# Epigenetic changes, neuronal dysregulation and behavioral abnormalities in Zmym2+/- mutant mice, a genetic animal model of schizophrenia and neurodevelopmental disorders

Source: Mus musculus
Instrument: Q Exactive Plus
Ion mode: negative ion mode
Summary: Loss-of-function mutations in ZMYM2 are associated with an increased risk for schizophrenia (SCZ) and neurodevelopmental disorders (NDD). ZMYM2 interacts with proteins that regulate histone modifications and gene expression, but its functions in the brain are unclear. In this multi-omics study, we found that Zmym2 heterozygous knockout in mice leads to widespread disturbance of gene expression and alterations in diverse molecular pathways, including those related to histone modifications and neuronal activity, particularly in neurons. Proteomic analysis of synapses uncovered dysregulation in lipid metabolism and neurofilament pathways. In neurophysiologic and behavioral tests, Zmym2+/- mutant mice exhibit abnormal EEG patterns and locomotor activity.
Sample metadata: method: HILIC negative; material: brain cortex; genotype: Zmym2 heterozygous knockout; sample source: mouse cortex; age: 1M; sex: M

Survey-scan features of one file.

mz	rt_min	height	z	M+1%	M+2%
174.059	2.60	1.6e5	-	-	-
254.961	2.60	1.5e5	-	-	-
87.009	2.61	1.4e6	-	-	-
97.988	2.61	8.5e5	-	-	-
71.014	2.61	2.6e5	-	-	-
169.963	2.61	2.3e5	-	-	-
75.009	2.62	1.8e5	-	-	-
76.970	2.62	1.3e6	-	-	-
97.029	2.62	2.4e5	-	-	-
445.132	2.63	1.2e5	-	-	-
234.048	2.63	1.2e5	-	-	-
97.029	2.64	3.3e5	-	-	-
136.937	2.64	1.3e5	-	-	-
261.059	2.64	1.6e5	-	-	-
112.052	2.65	2.3e5	-	-	-
188.021	2.65	1.6e5	-	-	-
212.065	2.65	5.1e5	1	8	-
122.976	2.65	2.5e5	-	-	-
212.091	2.65	5.7e5	-	-	-
215.040	2.65	4.6e5	-	-	-
152.044	2.65	2.4e5	-	-	-
124.015	2.65	1.2e5	-	-	-
129.020	2.66	4.1e5	-	-	-
390.255	2.66	1.2e5	-	-	-
71.014	2.67	5.0e5	-	-	-
217.030	2.67	3.4e5	-	-	-
95.997	2.67	3.3e5	-	-	-
142.023	2.67	1.1e5	-	-	-
179.043	2.67	3.0e5	-	-	-
75.009	2.67	2.4e5	-	-	-
221.013	2.68	1.1e6	1	7	-
283.139	2.68	2.7e5	-	-	-
131.085	2.68	3.5e5	-	-	-
310.151	2.68	1.4e6	1	16	-
161.053	2.68	1.1e5	-	-	-
215.033	2.69	1.1e6	-	-	-
126.056	2.69	1.4e5	-	-	-
142.023	2.69	1.3e5	-	-	-
425.259	2.69	1.4e5	-	-	-
166.029	2.70	3.4e5	-	-	-
97.029	2.70	5.9e5	-	-	-
141.067	2.70	1.4e5	-	-	-
123.009	2.70	1.1e5	-	-	-
162.049	2.71	1.4e6	1	18	-
177.041	2.71	1.2e6	-	-	-
101.024	2.71	1.0e6	1	6	-
85.030	2.71	9.6e5	-	-	-
178.824	2.71	9.2e5	-	-	-
436.166	2.71	7.0e5	-	-	-
179.287	2.71	6.4e5	1	8	-
71.014	2.71	6.0e5	-	-	-
73.029	2.71	5.3e5	-	-	-
472.179	2.71	4.8e5	-	-	-
83.014	2.71	4.4e5	-	-	-
225.062	2.71	2.7e5	-	-	-
128.072	2.71	2.7e5	-	-	-
179.292	2.71	2.3e5	1	23	-
589.218	2.71	2.2e5	-	-	-
147.030	2.71	1.4e5	-	-	-
178.475	2.71	1.3e5	-	-	-
513.205	2.71	1.1e5	-	-	-
73.157	2.71	1.1e5	-	-	-
123.057	2.71	1.9e5	-	-	-
452.140	2.71	1.1e5	-	-	-
359.120	2.72	6.2e5	1	14	-
397.227	2.72	1.8e5	-	-	-
111.009	2.72	1.6e5	-	-	-
103.004	2.72	1.2e5	-	-	-
126.028	2.72	2.3e5	-	-	-
381.232	2.72	1.1e5	-	-	-
142.023	2.72	1.6e5	-	-	-
161.052	2.72	1.5e5	-	-	-
165.034	2.73	3.8e5	-	-	-
118.023	2.73	1.3e5	-	-	-
222.135	2.73	1.2e5	-	-	-
135.000	2.73	1.2e5	-	-	-
79.019	2.73	1.1e5	-	-	-
179.048	2.73	1.2e6	-	-	-
113.025	2.73	5.7e5	-	-	-
100.012	2.73	1.1e5	-	-	-
89.024	2.74	8.4e5	-	-	-
178.044	2.74	1.1e5	-	-	-
353.201	2.75	3.4e5	-	-	-
382.136	2.75	2.5e5	-	-	-
179.082	2.75	1.6e5	-	-	-
241.092	2.75	8.2e5	-	-	-
129.019	2.75	5.7e5	-	-	-
366.110	2.75	4.3e5	-	-	-
143.035	2.75	3.6e5	-	-	-
265.103	2.75	3.4e5	-	-	-
433.297	2.75	3.1e5	1	29	-
241.082	2.75	2.2e5	-	-	-
337.206	2.75	2.0e5	-	-	-
221.067	2.75	1.1e5	-	-	-
473.182	2.75	1.1e5	-	-	-
364.232	2.75	7.1e5	1	20	-
71.014	2.75	5.5e5	-	-	-
299.088	2.75	3.8e5	-	-	-
160.033	2.75	1.9e5	-	-	-
459.294	2.75	1.8e5	-	-	-
